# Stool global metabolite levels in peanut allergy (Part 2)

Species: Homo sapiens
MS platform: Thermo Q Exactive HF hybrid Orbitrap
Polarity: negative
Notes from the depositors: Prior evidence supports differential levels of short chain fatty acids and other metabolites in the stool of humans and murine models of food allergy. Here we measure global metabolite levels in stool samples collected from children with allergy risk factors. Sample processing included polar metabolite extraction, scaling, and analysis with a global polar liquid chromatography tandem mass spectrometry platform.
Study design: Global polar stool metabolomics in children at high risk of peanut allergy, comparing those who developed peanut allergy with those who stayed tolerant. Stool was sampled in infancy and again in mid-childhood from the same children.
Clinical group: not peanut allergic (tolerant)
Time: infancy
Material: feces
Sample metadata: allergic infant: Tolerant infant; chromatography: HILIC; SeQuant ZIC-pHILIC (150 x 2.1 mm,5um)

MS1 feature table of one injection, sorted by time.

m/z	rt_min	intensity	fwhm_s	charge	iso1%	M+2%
373.1687	2.76	6.4e4	12	-	-	-
239.0596	2.76	5.3e4	20	-	-	-
300.1401	2.79	2.9e5	14	2	28	-
365.1638	2.79	2.0e5	13	-	-	-
287.1138	2.79	1.9e5	17	-	-	-
541.3205	2.79	1.8e5	21	1	36	-
286.1063	2.79	1.5e5	12	2	28	-
281.1320	2.79	1.2e5	25	2	36	-
527.3046	2.79	1.1e5	16	-	-	-
301.1296	2.79	1.0e5	16	2	38	-
259.1172	2.79	8.7e4	19	2	47	-
183.0105	2.79	5.3e4	11	-	-	-
311.2673	2.79	4.6e4	8	-	-	-
325.1037	2.79	4.0e4	11	-	-	-
294.1948	2.79	4.0e4	11	-	-	-
483.2422	2.81	3.8e5	17	1	24	-
316.1351	2.81	2.5e5	24	-	-	-
309.1273	2.81	2.4e5	15	2	37	-
305.2485	2.81	2.3e5	16	-	-	-
497.2578	2.81	2.0e5	17	1	32	-
495.2787	2.81	1.8e5	18	1	21	-
481.2998	2.81	1.5e5	16	1	24	-
301.1117	2.81	1.3e5	14	-	-	-
283.1371	2.81	1.2e5	16	-	-	-
309.1533	2.81	1.2e5	12	-	-	-
310.1351	2.81	1.1e5	20	-	-	-
321.1737	2.81	8.9e4	12	-	-	-
308.1195	2.81	8.3e4	15	-	-	-
559.3307	2.81	6.3e4	12	-	-	-
321.7058	2.81	5.6e4	8	-	-	-
286.2226	2.81	4.5e4	12	-	-	-
265.1479	2.81	4.0e4	11	-	-	-
509.2577	2.84	2.9e5	18	1	26	-
295.1016	2.84	2.6e5	17	2	39	-
557.3155	2.84	1.6e5	22	1	33	-
254.6904	2.84	1.4e5	18	-	-	-
289.1294	2.84	1.4e5	24	-	-	-
242.1152	2.84	1.2e5	15	-	-	-
324.1323	2.84	1.2e5	18	2	40	-
323.1683	2.84	9.4e4	12	-	-	-
553.3206	2.84	8.7e4	13	-	-	-
473.1849	2.84	8.6e4	14	-	-	-
475.3422	2.84	7.9e4	14	-	-	-
539.3053	2.84	7.2e4	11	-	-	-
500.3130	2.84	6.7e4	14	-	-	-
409.1690	2.84	6.4e4	12	-	-	-
289.1195	2.84	4.0e4	11	-	-	-
367.1584	2.87	2.9e5	14	1	20	-
259.1354	2.87	1.3e5	14	-	-	-
317.1423	2.87	1.2e5	22	-	-	-
303.0986	2.87	1.2e5	18	-	-	-
329.2484	2.87	9.1e4	12	-	-	-
302.1376	2.87	8.7e4	15	-	-	-
308.1203	2.87	7.6e4	19	-	-	-
340.1586	2.87	7.3e4	12	-	-	-
306.1744	2.87	6.6e4	10	-	-	-
307.6317	2.87	6.5e4	15	-	-	-
278.1442	2.87	6.1e4	8	-	-	-
359.1532	2.87	5.0e4	11	-	-	-
575.3265	2.87	4.8e4	12	-	-	-
287.2304	2.87	4.8e4	8	-	-	-
294.0145	2.87	4.5e4	8	-	-	-
274.1228	2.87	4.2e4	6	-	-	-
277.2174	2.89	2.8e5	16	1	21	-
303.1090	2.89	2.3e5	22	-	-	-
315.1274	2.89	1.7e5	21	-	-	-
650.3805	2.89	1.7e5	18	-	-	-
239.1018	2.89	1.5e5	34	-	-	-
241.2171	2.89	1.5e5	14	-	-	-
322.2021	2.89	1.4e5	14	-	-	-
268.2045	2.89	1.3e5	20	-	-	-
251.2016	2.89	9.8e4	10	-	-	-
316.6362	2.89	9.1e4	20	-	-	-
323.1249	2.89	8.8e4	12	-	-	-
325.1404	2.89	8.7e4	12	-	-	-
96.9689	2.89	8.1e4	7	-	-	-
267.1513	2.89	8.1e4	18	-	-	-
316.1167	2.89	7.9e4	10	-	-	-
537.2891	2.89	5.7e4	17	-	-	-
249.1861	2.89	5.0e4	14	-	-	-
525.2524	2.93	2.8e5	18	1	30	-
511.2739	2.93	2.6e5	22	1	27	-
369.1739	2.93	2.5e5	14	-	-	-
309.2072	2.93	2.2e5	21	-	-	-
499.3100	2.93	1.9e5	18	-	-	-
555.2994	2.93	1.8e5	25	-	-	-
225.1856	2.93	1.7e5	12	-	-	-
279.6144	2.93	1.6e5	12	-	-	-
295.1374	2.93	1.4e5	14	-	-	-
239.2015	2.93	1.4e5	12	-	-	-
317.1245	2.93	1.3e5	12	-	-	-
231.1675	2.93	1.3e5	19	-	-	-
248.1435	2.93	1.2e5	14	-	-	-
509.3845	2.93	1.1e5	14	-	-	-
284.1538	2.93	1.1e5	13	-	-	-
308.1867	2.93	1.0e5	14	-	-	-
267.1966	2.96	3.0e5	19	2	34	-
253.2172	2.96	2.3e5	16	-	-	-
213.1858	2.96	2.1e5	15	-	-	-
527.2684	2.96	2.0e5	18	1	41	-
481.3535	2.96	2.0e5	21	-	-	-
419.2802	2.96	1.8e5	13	-	-	-
245.1758	2.96	1.5e5	12	-	-	-
268.1228	2.96	1.5e5	19	-	-	-
491.3384	2.96	1.4e5	17	-	-	-
269.2122	2.96	1.4e5	17	-	-	-
244.1755	2.96	1.2e5	18	-	-	-
246.1278	2.96	1.2e5	17	-	-	-
197.1545	2.96	1.2e5	15	-	-	-
275.1307	2.96	1.2e5	24	-	-	-
319.6901	2.96	1.0e5	13	-	-	-
253.1174	2.96	1.0e5	19	-	-	-
371.1892	2.96	1.0e5	11	-	-	-
223.1702	2.96	8.3e4	13	-	-	-
338.1972	2.96	8.3e4	9	-	-	-
305.6746	2.96	8.3e4	21	-	-	-
114.9354	2.96	8.2e4	30	-	-	-
252.1097	2.96	8.0e4	10	-	-	-
281.1426	2.96	7.3e4	9	-	-	-
337.2381	2.96	7.2e4	17	-	-	-
269.1486	2.96	7.1e4	10	-	-	-
310.1657	2.96	6.7e4	13	-	-	-
280.2044	2.96	6.5e4	20	-	-	-
266.5882	2.96	6.3e4	9	-	-	-
280.1557	2.96	6.0e4	7	-	-	-
241.1807	2.99	3.9e5	14	-	-	-
241.1442	2.99	3.7e5	14	-	-	-
217.1522	2.99	3.0e5	14	-	-	-
293.2125	2.99	3.0e5	17	-	-	-
293.1761	2.99	2.3e5	12	2	58	-
230.1596	2.99	2.3e5	21	-	-	-
267.1330	2.99	1.7e5	19	-	-	-
307.6906	2.99	1.6e5	21	-	-	-
257.1304	2.99	1.5e5	15	-	-	-
218.1595	2.99	1.5e5	21	-	-	-
276.1564	2.99	1.4e5	16	-	-	-
507.3323	2.99	1.3e5	22	-	-	-
270.1383	2.99	1.3e5	28	-	-	-
306.6832	2.99	1.2e5	22	-	-	-
513.2525	2.99	1.1e5	19	-	-	-
571.2939	2.99	1.1e5	17	-	-	-
479.2474	2.99	1.1e5	10	-	-	-
551.3959	2.99	1.1e5	26	-	-	-
121.0287	2.99	1.0e5	29	-	-	-
303.2327	2.99	9.9e4	19	-	-	-
253.1678	2.99	9.4e4	10	-	-	-
262.1408	2.99	9.3e4	20	-	-	-
435.3113	2.99	8.4e4	12	-	-	-
188.0961	2.99	8.4e4	19	-	-	-
240.1176	2.99	8.0e4	9	-	-	-
265.1081	2.99	7.9e4	14	-	-	-
493.3534	2.99	7.8e4	15	-	-	-
286.1515	2.99	7.6e4	10	-	-	-
461.3277	2.99	7.6e4	15	-	-	-
380.1762	3.02	3.9e5	24	2	54	-
415.2160	3.02	3.6e5	14	1	20	-
276.2018	3.02	3.3e5	16	2	27	-
479.3376	3.02	3.2e5	20	1	31	-
205.1232	3.02	3.2e5	12	-	-	-
333.2072	3.02	3.0e5	14	-	-	-
296.1502	3.02	2.6e5	12	-	-	-
217.1518	3.02	2.6e5	20	-	-	-
262.1126	3.02	2.6e5	16	-	-	-
214.1117	3.02	2.6e5	15	-	-	-
331.1910	3.02	2.4e5	14	-	-	-
275.1488	3.02	2.2e5	28	2	32	-
545.2795	3.02	2.1e5	25	-	-	-
265.1810	3.02	2.0e5	21	2	45	-
505.3534	3.02	1.9e5	26	1	36	-
507.3691	3.02	1.8e5	21	-	-	-
100.9847	3.02	1.7e5	10	-	-	-
171.0976	3.02	1.7e5	10	-	-	-
216.1440	3.02	1.6e5	22	-	-	-
455.2475	3.02	1.6e5	19	-	-	-
345.2100	3.02	1.5e5	18	-	-	-
205.1519	3.02	1.3e5	12	-	-	-
363.2173	3.02	1.3e5	26	-	-	-
261.1330	3.02	1.2e5	18	-	-	-
433.2957	3.02	1.2e5	26	-	-	-
271.1551	3.02	1.2e5	16	-	-	-
409.2954	3.02	1.1e5	16	-	-	-
515.2681	3.02	1.0e5	15	-	-	-
543.2632	3.02	9.9e4	18	-	-	-
292.6677	3.02	9.9e4	19	-	-	-
260.1255	3.02	8.7e4	28	-	-	-
549.3791	3.02	8.6e4	16	-	-	-
291.6596	3.02	8.4e4	13	-	-	-
325.2384	3.02	8.4e4	16	-	-	-
541.2470	3.02	7.9e4	15	-	-	-
361.2382	3.02	7.7e4	15	-	-	-
289.2098	3.02	6.6e4	18	-	-	-
339.2534	3.02	6.0e4	11	-	-	-
199.1182	3.06	3.5e5	14	-	-	-
204.1439	3.06	3.4e5	16	2	29	-
256.1410	3.06	2.7e5	24	-	-	-
224.0963	3.06	2.5e5	20	-	-	-
203.1363	3.06	2.0e5	22	-	-	-
243.1963	3.06	1.9e5	14	-	-	-
453.3219	3.06	1.8e5	26	-	-	-
276.1381	3.06	1.8e5	21	-	-	-
523.2371	3.06	1.6e5	18	-	-	-
228.1177	3.06	1.4e5	14	-	-	-
349.2382	3.06	1.3e5	16	-	-	-
425.1636	3.06	1.2e5	29	-	-	-
343.2028	3.06	1.2e5	12	-	-	-
317.1762	3.06	1.1e5	12	-	-	-
761.3596	3.06	1.1e5	20	-	-	-
287.2229	3.06	1.1e5	16	-	-	-
229.1521	3.06	1.1e5	23	-	-	-
533.3849	3.06	1.1e5	17	-	-	-
475.3065	3.06	9.7e4	22	-	-	-
264.1199	3.06	8.1e4	25	-	-	-
354.2396	3.06	8.0e4	8	-	-	-
335.2228	3.06	7.7e4	19	-	-	-
183.1386	3.06	7.0e4	14	-	-	-
101.0599	3.06	6.4e4	16	-	-	-
169.1229	3.09	3.4e5	14	-	-	-
298.1446	3.09	2.3e5	14	-	-	-
226.1730	3.09	2.1e5	16	-	-	-
525.3794	3.09	2.0e5	16	-	-	-
171.1785	3.09	1.7e5	8	-	-	-
213.1427	3.09	1.5e5	20	-	-	-
284.1356	3.09	1.2e5	26	-	-	-
210.1440	3.09	1.0e5	22	-	-	-
291.1436	3.09	9.6e4	20	-	-	-
349.2018	3.09	8.9e4	16	-	-	-
434.2656	3.09	8.4e4	12	-	-	-
373.2748	3.12	3.8e5	24	1	25	-
335.1863	3.12	3.3e5	18	-	-	-
247.1174	3.12	2.5e5	27	-	-	-
221.0833	3.12	2.4e5	12	-	-	-
477.3227	3.12	1.8e5	20	-	-	-
304.1165	3.12	1.4e5	28	-	-	-
218.1109	3.12	1.3e5	12	-	-	-
266.6371	3.12	1.1e5	14	-	-	-
467.2466	3.12	9.5e4	12	-	-	-
523.3274	3.12	8.3e4	18	-	-	-
232.1575	3.12	7.2e4	14	-	-	-
377.2339	3.12	6.7e4	14	-	-	-
297.1132	3.16	3.9e5	16	-	-	-
523.3640	3.16	2.6e5	27	1	29	-
190.1282	3.16	2.2e5	18	-	-	-
225.6511	3.16	2.1e5	22	-	-	-
443.1747	3.16	1.9e5	30	-	-	-
232.0773	3.16	1.8e5	12	-	-	-
259.1913	3.16	1.6e5	24	-	-	-
477.3217	3.16	1.6e5	22	-	-	-
323.1613	3.16	1.1e5	12	-	-	-
265.6437	3.16	9.7e4	14	-	-	-
531.2632	3.16	8.7e4	18	-	-	-
351.2174	3.16	8.0e4	14	-	-	-
251.1652	3.19	2.5e5	25	2	53	-
283.1464	3.19	1.7e5	25	-	-	-
273.1785	3.19	1.5e5	28	-	-	-
165.0402	3.19	1.3e5	14	-	-	-
677.3962	3.19	1.3e5	12	-	-	-
355.2491	3.19	1.2e5	23	-	-	-
231.1601	3.19	1.1e5	16	-	-	-
307.1914	3.19	1.1e5	24	-	-	-
267.6634	3.19	9.9e4	16	-	-	-
519.3324	3.19	7.0e4	18	-	-	-
214.1446	3.22	3.2e5	12	-	-	-
633.3695	3.22	2.6e5	16	-	-	-
227.1649	3.22	2.2e5	18	-	-	-
418.2136	3.22	1.8e5	14	-	-	-
130.0867	3.22	1.3e5	18	-	-	-
587.2881	3.22	1.1e5	28	-	-	-
517.2830	3.22	9.4e4	10	-	-	-
433.3319	3.22	9.2e4	14	-	-	-
249.1737	3.22	8.4e4	25	-	-	-
111.0191	3.22	7.9e4	26	-	-	-
275.1765	3.22	7.6e4	10	-	-	-
445.2960	3.22	7.4e4	14	-	-	-
300.6648	3.22	7.3e4	18	-	-	-
283.1300	3.26	3.9e5	16	-	-	-
471.2503	3.26	2.8e5	18	1	36	-
310.0987	3.26	2.1e5	29	-	-	-
191.1359	3.26	1.6e5	10	-	-	-
234.1243	3.26	1.6e5	8	-	-	-
199.0883	3.26	1.6e5	16	-	-	-
243.6164	3.26	1.5e5	16	-	-	-
283.6933	3.26	9.7e4	20	-	-	-
254.5742	3.26	8.5e4	12	-	-	-
375.1845	3.29	3.9e5	16	-	-	-
462.2059	3.29	3.6e5	21	-	-	-
317.1141	3.29	3.5e5	14	-	-	-
287.6118	3.29	3.4e5	16	-	-	-
226.1446	3.29	3.3e5	12	-	-	-
251.1035	3.29	3.1e5	14	-	-	-
165.9785	3.29	3.0e5	8	-	-	-
282.1383	3.29	2.9e5	16	-	-	-
238.6589	3.29	2.7e5	27	-	-	-
331.2490	3.29	2.7e5	14	-	-	-
207.1133	3.29	2.6e5	21	-	-	-
387.2542	3.29	2.4e5	25	-	-	-
431.2105	3.29	2.3e5	18	-	-	-
284.1992	3.29	1.9e5	16	-	-	-
217.1443	3.29	1.8e5	14	-	-	-
521.3480	3.29	1.8e5	29	-	-	-
467.2106	3.29	1.8e5	21	-	-	-
342.2394	3.29	1.7e5	12	-	-	-
427.3066	3.29	1.7e5	12	-	-	-
253.5703	3.29	1.7e5	10	-	-	-
413.1635	3.29	1.7e5	6	-	-	-
247.9317	3.29	1.4e5	12	-	-	-
215.1361	3.29	1.4e5	14	-	-	-
166.0539	3.29	1.1e5	14	-	-	-
271.1668	3.29	1.1e5	8	-	-	-
273.1437	3.29	1.0e5	14	-	-	-
305.1245	3.32	2.6e5	14	-	-	-
154.0992	3.32	2.3e5	15	-	-	-
209.0929	3.32	2.0e5	14	-	-	-
253.1447	3.32	1.9e5	25	-	-	-
312.1586	3.32	1.9e5	20	-	-	-
317.1795	3.32	1.8e5	14	-	-	-
381.2649	3.32	1.8e5	12	-	-	-
435.2745	3.32	1.3e5	19	-	-	-
351.1811	3.32	1.2e5	24	-	-	-
537.3434	3.32	1.1e5	22	-	-	-
461.2903	3.35	3.3e5	14	-	-	-
300.1814	3.35	3.2e5	12	-	-	-
528.2276	3.35	2.6e5	8	-	-	-
475.2677	3.35	2.4e5	12	-	-	-
438.2850	3.35	2.4e5	8	-	-	-
255.1237	3.35	2.0e5	14	-	-	-
503.2510	3.35	2.0e5	12	-	-	-
322.2026	3.35	1.7e5	10	-	-	-
255.1150	3.35	1.7e5	35	-	-	-
393.1284	3.38	3.5e5	14	-	-	-
447.3115	3.38	3.5e5	21	-	-	-
451.3062	3.38	3.0e5	23	-	-	-
328.2239	3.38	2.9e5	12	-	-	-
301.1448	3.38	2.8e5	8	-	-	-
389.1826	3.38	2.7e5	14	-	-	-
301.1558	3.38	2.6e5	8	-	-	-
177.1201	3.38	2.5e5	21	-	-	-
315.1815	3.38	2.3e5	18	-	-	-
466.3254	3.38	2.0e5	15	-	-	-
479.3016	3.38	1.5e5	14	-	-	-
379.2493	3.38	9.8e4	28	-	-	-
254.1526	3.42	3.6e5	11	-	-	-
189.1203	3.42	3.3e5	14	-	-	-
493.3172	3.42	3.2e5	23	-	-	-
232.0493	3.42	3.2e5	10	-	-	-
268.1682	3.42	2.9e5	19	-	-	-
463.3068	3.42	2.8e5	21	-	-	-
159.1019	3.42	2.8e5	10	-	-	-
241.1080	3.42	2.6e5	17	-	-	-
512.2678	3.42	2.5e5	16	-	-	-
141.0913	3.42	2.2e5	15	-	-	-
447.2055	3.42	2.0e5	8	-	-	-
229.1443	3.45	3.9e5	8	-	-	-
171.1019	3.45	3.6e5	11	-	-	-
448.3064	3.45	3.6e5	14	-	-	-
235.1622	3.45	2.9e5	17	-	-	-
369.2278	3.45	2.8e5	29	-	-	-
209.1290	3.45	2.1e5	8	-	-	-
240.1362	3.45	1.2e5	10	-	-	-
96.9579	3.45	1.0e5	30	-	-	-
201.1028	3.48	3.4e5	8	-	-	-
283.1916	3.48	3.4e5	33	-	-	-
176.1124	3.48	3.3e5	15	-	-	-
271.1284	3.48	3.0e5	17	-	-	-
439.2702	3.48	2.9e5	17	-	-	-
240.1096	3.48	2.4e5	8	-	-	-
214.6094	3.51	3.6e5	8	-	-	-
281.1754	3.51	3.4e5	8	-	-	-
539.2291	3.51	3.4e5	11	-	-	-
96.2297	3.51	3.1e5	17	-	-	-
86.3668	3.54	3.4e5	9	-	-	-
121.7911	3.54	3.3e5	15	-	-	-
148.5784	3.54	3.3e5	8	-	-	-
205.1028	3.54	2.9e5	15	-	-	-
70.6988	3.54	2.7e5	17	-	-	-
77.9463	3.54	2.7e5	15	-	-	-
185.1176	3.54	2.6e5	21	-	-	-
107.8841	3.54	2.6e5	15	-	-	-
77.9471	3.54	2.4e5	15	-	-	-
145.0862	3.54	2.0e5	19	-	-	-
138.0550	3.54	2.0e5	17	-	-	-
210.0600	3.58	3.5e5	8	-	-	-
488.2614	3.58	3.1e5	11	-	-	-
77.1778	3.58	2.9e5	13	-	-	-
80.6937	3.58	2.5e5	8	-	-	-
205.1154	3.58	2.4e5	17	-	-	-
77.2037	3.58	2.0e5	8	-	-	-
77.7691	3.58	1.8e5	17	-	-	-
77.1545	3.58	1.7e5	13	-	-	-
381.2281	3.61	2.6e5	21	-	-	-
785.3063	3.61	2.3e5	15	2	98	-
204.1255	3.61	2.1e5	15	-	-	-
221.5841	3.61	1.7e5	27	-	-	-
77.8372	3.61	1.5e5	23	-	-	-
213.1240	3.64	3.7e5	8	-	-	-
511.3283	3.64	2.7e5	19	-	-	-
159.0726	3.64	1.7e5	21	-	-	-
113.2701	3.70	2.9e5	8	-	-	-
243.0463	3.70	2.1e5	19	-	-	-
209.0680	3.73	3.6e5	10	-	-	-
467.3373	3.73	3.0e5	15	-	-	-
